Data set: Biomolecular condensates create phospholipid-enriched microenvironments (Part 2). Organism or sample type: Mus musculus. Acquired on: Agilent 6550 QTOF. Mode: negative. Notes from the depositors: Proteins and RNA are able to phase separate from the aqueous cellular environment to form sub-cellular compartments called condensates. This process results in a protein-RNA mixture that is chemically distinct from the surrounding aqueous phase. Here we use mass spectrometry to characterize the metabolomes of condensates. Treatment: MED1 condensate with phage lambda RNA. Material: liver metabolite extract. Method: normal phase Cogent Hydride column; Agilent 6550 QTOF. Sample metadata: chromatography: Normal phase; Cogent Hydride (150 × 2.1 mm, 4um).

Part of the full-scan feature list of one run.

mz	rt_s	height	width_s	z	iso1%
317.046	1414	8.5e3	70	-	-
330.920	1417	3.4e4	163	-	-
526.892	1419	1.0e4	78	-	-
318.942	1420	1.6e4	103	-	-
487.050	1420	1.5e4	86	-	-
523.891	1420	7.9e3	9	-	-
315.948	1421	4.7e4	187	-	-
397.917	1421	1.0e4	22	-	-
90.986	1421	9.1e3	75	-	-
414.879	1422	7.6e3	5	-	-
673.825	1422	7.0e3	9	-	-
452.944	1424	9.1e3	74	-	-
213.970	1424	8.8e3	26	-	-
233.078	1425	3.1e4	120	-	-
300.936	1425	1.1e4	79	-	-
341.003	1426	1.5e4	87	-	-
422.919	1426	1.4e4	91	-	-
426.906	1426	1.3e4	32	-	-
246.995	1426	1.2e4	11	-	-
615.850	1426	7.7e3	14	-	-
255.981	1426	7.6e3	9	-	-
215.068	1427	4.0e4	111	-	-
200.953	1427	1.3e4	86	-	-
134.993	1427	9.4e3	74	-	-
344.939	1428	2.4e4	15	-	-
449.904	1429	1.4e4	75	-	-
339.925	1429	8.4e3	37	-	-
300.975	1430	1.4e4	69	-	-
632.860	1430	1.1e4	76	-	-
811.814	1431	7.7e3	10	-	-
272.089	1432	8.6e3	31	-	-
553.870	1433	9.8e3	14	-	-
528.887	1434	2.6e4	127	-	-
541.905	1434	1.4e4	90	-	-
197.958	1434	1.3e4	89	-	-
308.107	1435	7.8e3	9	-	-
304.927	1436	2.4e4	131	-	-
463.926	1436	7.6e3	15	-	-
425.912	1437	1.8e4	103	-	-
450.908	1438	1.5e4	98	-	-
505.061	1438	9.7e3	69	-	-
144.993	1438	9.5e3	7	-	-
155.948	1438	9.3e3	20	-	-
464.925	1438	8.6e3	35	-	-
255.981	1438	8.2e3	13	-	-
345.999	1439	3.8e4	202	-	-
211.974	1440	1.3e4	93	-	-
423.917	1441	3.4e4	160	-	-
303.929	1441	3.0e4	154	-	-
360.951	1442	2.3e4	143	-	-
1034.991	1442	1.7e4	86	-	-
104.021	1443	9.6e3	41	-	-
198.955	1444	4.4e4	321	-	-
347.935	1444	9.4e3	34	-	-
980.016	1444	8.9e3	20	-	-
285.983	1445	2.7e4	93	-	-
226.987	1445	2.1e4	157	-	-
345.939	1446	2.6e4	166	-	-
299.991	1447	9.0e3	30	-	-
359.955	1448	1.7e4	95	-	-
119.035	1448	1.5e4	103	-	-
346.936	1449	3.5e4	188	-	-
330.960	1451	2.8e4	165	-	-
343.004	1453	1.5e4	94	-	-
168.989	1453	1.2e4	47	-	-
167.019	1460	1.5e4	99	-	-
329.964	1460	1.4e4	95	-	-
244.983	1464	1.5e4	101	-	-
68.996	1472	1.7e4	91	-	-
256.978	1480	1.7e4	121	-	-
344.940	1486	2.0e4	18	-	-
262.069	1488	3.1e4	127	-	-
256.978	1497	1.7e4	9	-	-
289.276	1503	2.6e4	25	-	-
137.992	1507	2.1e4	210	-	-
256.978	1530	1.7e4	45	-	-
167.019	1537	1.9e4	66	-	-
270.994	1541	1.5e4	34	-	-
300.986	1546	1.4e4	30	-	-
152.007	1549	2.3e4	173	-	-
134.993	1550	1.5e4	22	-	-
312.968	1557	1.2e4	20	-	-
164.985	1560	4.6e4	73	-	-
145.037	1563	1.2e4	19	-	-
178.003	1566	2.2e4	47	-	-
179.000	1567	4.5e4	66	-	-
163.988	1567	2.4e4	56	-	-
314.068	1567	1.0e4	14	-	-
209.992	1568	1.2e4	21	-	-
325.985	1568	9.7e3	14	-	-
311.969	1568	8.7e3	13	-	-
343.005	1568	7.9e3	12	-	-
335.047	1569	3.0e4	56	-	-
253.998	1569	1.0e4	17	-	-
254.994	1570	1.1e4	17	-	-
269.010	1570	7.6e3	8	-	-
206.999	1570	7.5e3	14	-	-
210.988	1571	1.3e4	20	-	-
251.006	1571	1.1e4	19	-	-
357.029	1571	1.0e4	12	-	-
